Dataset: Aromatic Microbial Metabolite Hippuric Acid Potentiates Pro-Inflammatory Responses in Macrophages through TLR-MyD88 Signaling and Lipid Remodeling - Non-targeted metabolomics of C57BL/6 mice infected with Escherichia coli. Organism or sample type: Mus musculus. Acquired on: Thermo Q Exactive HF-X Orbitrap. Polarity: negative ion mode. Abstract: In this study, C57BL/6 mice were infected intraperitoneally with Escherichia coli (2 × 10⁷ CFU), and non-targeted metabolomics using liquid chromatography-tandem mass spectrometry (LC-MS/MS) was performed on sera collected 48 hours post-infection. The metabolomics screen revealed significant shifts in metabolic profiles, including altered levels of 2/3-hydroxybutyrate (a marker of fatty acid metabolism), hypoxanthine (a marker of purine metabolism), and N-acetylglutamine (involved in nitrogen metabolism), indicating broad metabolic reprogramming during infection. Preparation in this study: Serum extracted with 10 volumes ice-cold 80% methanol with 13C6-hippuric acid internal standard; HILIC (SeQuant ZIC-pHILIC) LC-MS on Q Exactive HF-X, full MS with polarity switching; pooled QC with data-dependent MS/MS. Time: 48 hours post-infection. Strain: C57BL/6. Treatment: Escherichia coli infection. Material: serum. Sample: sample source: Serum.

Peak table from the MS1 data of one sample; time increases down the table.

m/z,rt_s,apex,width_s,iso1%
157.051,118,3.1e5,13,-
245.103,118,2.8e5,7,-
229.145,118,2.6e5,4,-
231.088,118,2.1e5,9,-
101.024,119,2.5e6,4,-
179.012,119,2.3e6,4,-
103.040,119,2.2e6,3,-
188.093,119,1.2e6,8,-
93.001,119,7.4e5,6,-
176.039,119,7.3e5,3,-
178.051,119,5.4e5,3,-
143.035,119,4.1e5,4,-
92.022,119,3.3e5,18,-
161.046,119,3.2e5,13,-
73.029,120,2.0e6,7,-
123.902,120,3.3e5,19,-
123.022,120,2.4e5,10,-
169.098,121,2.4e6,9,8
174.957,121,7.4e5,8,-
102.056,121,6.9e5,22,-
244.119,121,4.8e5,9,-
128.035,121,4.6e5,36,-
154.037,121,3.9e5,16,-
140.072,121,2.9e5,8,-
119.035,121,2.2e5,7,-
170.997,122,8.8e5,15,-
137.987,122,3.3e5,10,-
147.030,122,2.9e5,9,-
242.104,122,2.4e5,9,-
189.077,122,2.2e5,7,-
168.050,123,4.1e5,18,-
77.013,127,2.1e6,6,-
77.013,130,3.2e6,6,-
138.020,130,2.8e6,62,-
84.009,130,2.4e6,81,-
75.003,132,1.2e6,4,-
75.021,132,5.4e5,8,-
74.820,132,4.1e5,28,-
74.999,132,3.6e5,8,-
117.019,132,2.3e5,29,-
